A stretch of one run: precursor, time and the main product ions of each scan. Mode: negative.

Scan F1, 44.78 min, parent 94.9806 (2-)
- mz: 76.970, int: 100
- mz: 79.957, int: 2
- mz: 94.981, int: 61

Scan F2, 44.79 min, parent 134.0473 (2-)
- mz: 84.670, int: 1
- mz: 107.036, int: 5
- mz: 111.637, int: 1
- mz: 128.591, int: 1
- mz: 134.047, int: 100

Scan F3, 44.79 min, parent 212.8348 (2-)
- mz: 114.936, int: 100
- mz: 123.902, int: 35
- mz: 169.124, int: 3
- mz: 212.835, int: 12

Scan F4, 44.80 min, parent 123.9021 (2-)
- mz: 123.902, int: 100

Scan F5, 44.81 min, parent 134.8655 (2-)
- mz: 134.866, int: 100
- mz: 135.031, int: 1
- mz: 135.045, int: 2

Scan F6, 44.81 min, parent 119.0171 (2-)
- mz: 60.975, int: 2
- mz: 61.988, int: 2
- mz: 76.970, int: 38
- mz: 94.981, int: 14
- mz: 101.006, int: 4
- mz: 117.002, int: 3
- mz: 119.017, int: 100
- mz: 137.028, int: 2

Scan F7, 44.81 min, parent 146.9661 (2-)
- mz: 57.975, int: 2
- mz: 61.988, int: 100

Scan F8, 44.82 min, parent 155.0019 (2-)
- mz: 56.324, int: 32
- mz: 57.975, int: 41
- mz: 59.013, int: 100
- mz: 78.535, int: 35
- mz: 91.732, int: 44
- mz: 95.050, int: 39
- mz: 113.061, int: 73
- mz: 120.729, int: 47
- mz: 139.892, int: 87
- mz: 168.986, int: 46

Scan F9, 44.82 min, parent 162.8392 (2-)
- mz: 67.690, int: 1
- mz: 88.963, int: 1
- mz: 89.914, int: 1
- mz: 92.767, int: 1
- mz: 97.512, int: 1
- mz: 119.050, int: 4
- mz: 119.344, int: 1
- mz: 127.897, int: 1
- mz: 162.839, int: 100
- mz: 182.564, int: 1

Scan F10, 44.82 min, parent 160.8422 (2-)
- mz: 84.488, int: 1
- mz: 86.601, int: 1
- mz: 100.799, int: 1
- mz: 116.918, int: 4
- mz: 122.366, int: 1
- mz: 125.900, int: 4
- mz: 132.054, int: 1
- mz: 138.842, int: 1
- mz: 145.891, int: 4
- mz: 160.842, int: 100

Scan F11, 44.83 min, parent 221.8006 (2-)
- mz: 123.902, int: 100
- mz: 221.801, int: 14

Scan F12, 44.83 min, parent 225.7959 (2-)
- mz: 123.902, int: 30
- mz: 125.900, int: 100
- mz: 127.897, int: 28
- mz: 225.796, int: 23

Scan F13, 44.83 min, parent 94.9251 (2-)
- mz: 67.030, int: 2
- mz: 76.970, int: 100
- mz: 94.925, int: 23

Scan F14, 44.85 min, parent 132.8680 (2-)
- mz: 132.868, int: 100
- mz: 132.930, int: 2

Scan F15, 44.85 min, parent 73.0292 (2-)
- mz: 53.348, int: 1
- mz: 54.102, int: 1
- mz: 56.328, int: 1
- mz: 59.749, int: 1
- mz: 61.845, int: 1
- mz: 68.142, int: 1
- mz: 73.029, int: 100
- mz: 79.182, int: 1
- mz: 83.296, int: 1
- mz: 85.630, int: 1

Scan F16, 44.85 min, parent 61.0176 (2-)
- mz: 60.993, int: 1
- mz: 61.018, int: 100

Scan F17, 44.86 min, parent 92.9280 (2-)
- mz: 52.088, int: 3
- mz: 53.500, int: 3
- mz: 53.949, int: 3
- mz: 56.501, int: 3
- mz: 60.210, int: 3
- mz: 80.016, int: 4
- mz: 87.827, int: 3
- mz: 92.928, int: 100
- mz: 97.094, int: 3
- mz: 105.752, int: 3

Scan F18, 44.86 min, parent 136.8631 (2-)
- mz: 59.013, int: 8
- mz: 92.977, int: 12
- mz: 93.035, int: 3
- mz: 94.981, int: 4
- mz: 95.050, int: 1
- mz: 98.887, int: 1
- mz: 109.029, int: 1
- mz: 131.109, int: 1
- mz: 136.863, int: 100
- mz: 149.944, int: 1

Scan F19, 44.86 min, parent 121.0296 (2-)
- mz: 60.633, int: 1
- mz: 61.988, int: 2
- mz: 62.270, int: 1
- mz: 82.284, int: 1
- mz: 88.261, int: 1
- mz: 91.631, int: 1
- mz: 91.634, int: 2
- mz: 93.035, int: 2
- mz: 106.218, int: 1
- mz: 121.030, int: 100

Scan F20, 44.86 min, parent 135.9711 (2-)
- mz: 53.794, int: 1
- mz: 74.011, int: 1
- mz: 80.965, int: 10
- mz: 89.707, int: 1
- mz: 100.187, int: 1
- mz: 108.316, int: 1
- mz: 109.942, int: 2
- mz: 135.971, int: 100
- mz: 147.233, int: 1
- mz: 148.389, int: 1

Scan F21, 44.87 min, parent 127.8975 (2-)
- mz: 69.397, int: 1
- mz: 83.235, int: 1
- mz: 86.025, int: 4
- mz: 91.163, int: 1
- mz: 91.633, int: 3
- mz: 97.310, int: 1
- mz: 111.588, int: 1
- mz: 112.994, int: 1
- mz: 120.272, int: 1
- mz: 127.897, int: 100

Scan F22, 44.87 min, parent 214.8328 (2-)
- mz: 59.013, int: 4
- mz: 91.632, int: 2
- mz: 114.936, int: 100
- mz: 116.935, int: 51
- mz: 122.894, int: 7
- mz: 123.902, int: 11
- mz: 125.900, int: 22
- mz: 153.129, int: 2
- mz: 214.833, int: 15
- mz: 222.404, int: 2

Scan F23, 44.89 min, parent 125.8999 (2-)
- mz: 125.900, int: 100
- mz: 125.929, int: 3

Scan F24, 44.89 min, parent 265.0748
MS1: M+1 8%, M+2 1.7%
- mz: 59.013, int: 100
- mz: 85.029, int: 9
- mz: 96.960, int: 13
- mz: 165.927, int: 2

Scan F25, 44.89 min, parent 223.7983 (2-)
- mz: 123.902, int: 100
- mz: 125.900, int: 79
- mz: 126.056, int: 5
- mz: 182.119, int: 3
- mz: 223.798, int: 25

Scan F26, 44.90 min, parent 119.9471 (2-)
- mz: 61.988, int: 100
- mz: 119.947, int: 4

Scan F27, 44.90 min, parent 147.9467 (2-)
- mz: 59.013, int: 3
- mz: 103.957, int: 100
- mz: 147.947, int: 3

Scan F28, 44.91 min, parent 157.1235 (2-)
- mz: 57.975, int: 3
- mz: 59.013, int: 4
- mz: 97.066, int: 5
- mz: 112.923, int: 50
- mz: 113.061, int: 3
- mz: 113.097, int: 3
- mz: 139.077, int: 4
- mz: 141.890, int: 4
- mz: 142.891, int: 2
- mz: 157.124, int: 100

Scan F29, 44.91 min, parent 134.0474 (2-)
- mz: 59.801, int: 1
- mz: 78.377, int: 1
- mz: 84.339, int: 1
- mz: 91.633, int: 2
- mz: 92.025, int: 1
- mz: 100.658, int: 1
- mz: 107.036, int: 9
- mz: 134.047, int: 100
- mz: 147.173, int: 1
- mz: 154.339, int: 1

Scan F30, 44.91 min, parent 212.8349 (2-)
- mz: 114.936, int: 100
- mz: 123.902, int: 32
- mz: 169.124, int: 3
- mz: 212.835, int: 15

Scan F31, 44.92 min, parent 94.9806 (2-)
- mz: 76.970, int: 100
- mz: 94.981, int: 56

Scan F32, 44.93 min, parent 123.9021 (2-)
- mz: 74.100, int: 1
- mz: 123.902, int: 100

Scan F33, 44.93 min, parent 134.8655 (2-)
- mz: 134.865, int: 100
- mz: 135.031, int: 1
- mz: 135.045, int: 3
- mz: 135.051, int: 1

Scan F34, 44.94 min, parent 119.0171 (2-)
- mz: 60.975, int: 3
- mz: 61.988, int: 3
- mz: 73.029, int: 1
- mz: 76.970, int: 38
- mz: 94.981, int: 12
- mz: 101.006, int: 6
- mz: 117.001, int: 3
- mz: 119.017, int: 100
- mz: 137.028, int: 2

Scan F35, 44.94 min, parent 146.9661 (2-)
- mz: 57.975, int: 3
- mz: 61.988, int: 100

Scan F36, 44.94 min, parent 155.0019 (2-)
- mz: 62.309, int: 30
- mz: 72.627, int: 23
- mz: 94.925, int: 29
- mz: 95.050, int: 24
- mz: 113.061, int: 100
- mz: 117.341, int: 22
- mz: 123.058, int: 22
- mz: 139.382, int: 27
- mz: 139.893, int: 36
- mz: 161.969, int: 27

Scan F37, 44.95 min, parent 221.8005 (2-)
- mz: 123.902, int: 100
- mz: 221.801, int: 14

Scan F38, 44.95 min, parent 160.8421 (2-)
- mz: 110.732, int: 1
- mz: 116.918, int: 5
- mz: 123.902, int: 2
- mz: 125.900, int: 2
- mz: 145.891, int: 6
- mz: 147.177, int: 1
- mz: 160.842, int: 100
- mz: 168.911, int: 1
- mz: 176.434, int: 1
- mz: 178.577, int: 1

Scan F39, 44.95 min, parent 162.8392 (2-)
- mz: 71.570, int: 1
- mz: 91.634, int: 2
- mz: 91.920, int: 1
- mz: 93.628, int: 1
- mz: 119.050, int: 2
- mz: 125.900, int: 2
- mz: 146.269, int: 1
- mz: 147.893, int: 1
- mz: 152.790, int: 1
- mz: 162.839, int: 100

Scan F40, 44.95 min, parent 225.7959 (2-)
- mz: 123.902, int: 31
- mz: 125.900, int: 100
- mz: 127.898, int: 28
- mz: 225.796, int: 27

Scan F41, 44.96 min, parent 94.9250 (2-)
- mz: 67.030, int: 2
- mz: 76.970, int: 100
- mz: 94.925, int: 29

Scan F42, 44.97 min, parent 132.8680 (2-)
- mz: 132.868, int: 100
- mz: 132.929, int: 2

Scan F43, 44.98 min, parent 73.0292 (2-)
- mz: 50.825, int: 1
- mz: 59.396, int: 1
- mz: 62.731, int: 1
- mz: 68.616, int: 1
- mz: 70.117, int: 1
- mz: 71.363, int: 1
- mz: 73.029, int: 100
- mz: 77.828, int: 1
- mz: 86.627, int: 1
- mz: 88.605, int: 1

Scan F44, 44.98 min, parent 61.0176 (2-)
- mz: 60.993, int: 1
- mz: 61.018, int: 100
- mz: 61.988, int: 1

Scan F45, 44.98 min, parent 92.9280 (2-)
- mz: 56.143, int: 2
- mz: 56.186, int: 2
- mz: 61.447, int: 2
- mz: 65.039, int: 3
- mz: 66.931, int: 2
- mz: 70.134, int: 2
- mz: 73.512, int: 2
- mz: 89.991, int: 3
- mz: 92.928, int: 100
- mz: 103.450, int: 2

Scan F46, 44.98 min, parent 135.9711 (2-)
- mz: 58.679, int: 1
- mz: 74.659, int: 1
- mz: 80.844, int: 1
- mz: 80.965, int: 8
- mz: 86.571, int: 1
- mz: 95.409, int: 1
- mz: 105.960, int: 2
- mz: 109.942, int: 2
- mz: 135.971, int: 100
- mz: 142.159, int: 1

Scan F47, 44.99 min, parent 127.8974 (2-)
- mz: 58.029, int: 1
- mz: 76.720, int: 1
- mz: 86.025, int: 2
- mz: 96.305, int: 1
- mz: 100.041, int: 1
- mz: 103.300, int: 1
- mz: 117.414, int: 1
- mz: 127.897, int: 100
- mz: 130.632, int: 1
- mz: 147.159, int: 1

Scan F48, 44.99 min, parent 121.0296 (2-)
- mz: 53.591, int: 1
- mz: 56.614, int: 1
- mz: 61.988, int: 2
- mz: 73.901, int: 1
- mz: 78.967, int: 1
- mz: 93.034, int: 2
- mz: 100.232, int: 1
- mz: 100.235, int: 1
- mz: 121.030, int: 100
- mz: 128.624, int: 1

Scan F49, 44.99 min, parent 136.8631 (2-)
- mz: 59.013, int: 9
- mz: 79.957, int: 1
- mz: 82.804, int: 1
- mz: 91.633, int: 2
- mz: 92.977, int: 10
- mz: 93.035, int: 3
- mz: 94.981, int: 3
- mz: 119.017, int: 1
- mz: 134.656, int: 1
- mz: 136.863, int: 100

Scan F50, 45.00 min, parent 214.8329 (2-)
- mz: 59.013, int: 4
- mz: 114.936, int: 100
- mz: 116.935, int: 58
- mz: 123.902, int: 16
- mz: 125.900, int: 23
- mz: 126.056, int: 3
- mz: 135.885, int: 2
- mz: 153.129, int: 2
- mz: 214.833, int: 13

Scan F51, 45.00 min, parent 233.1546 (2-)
- mz: 59.013, int: 15
- mz: 90.851, int: 1
- mz: 106.872, int: 1
- mz: 108.022, int: 3
- mz: 141.002, int: 7
- mz: 147.896, int: 1
- mz: 159.672, int: 1
- mz: 160.780, int: 1
- mz: 206.318, int: 1
- mz: 233.155, int: 100

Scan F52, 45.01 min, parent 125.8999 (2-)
- mz: 125.900, int: 100
- mz: 125.929, int: 4

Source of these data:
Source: Mus musculus
Instrument: Thermo Exactive Plus Orbitrap
Time: 9 h
Method: HILIC, negative mode
Treatment: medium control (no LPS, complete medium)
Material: bone marrow-derived macrophages
Genotype: wild type
This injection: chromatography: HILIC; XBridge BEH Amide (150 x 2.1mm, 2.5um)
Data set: Innate immune and metabolic signaling retain damaged mitochondria at cell membranes for mitoxyperilysis
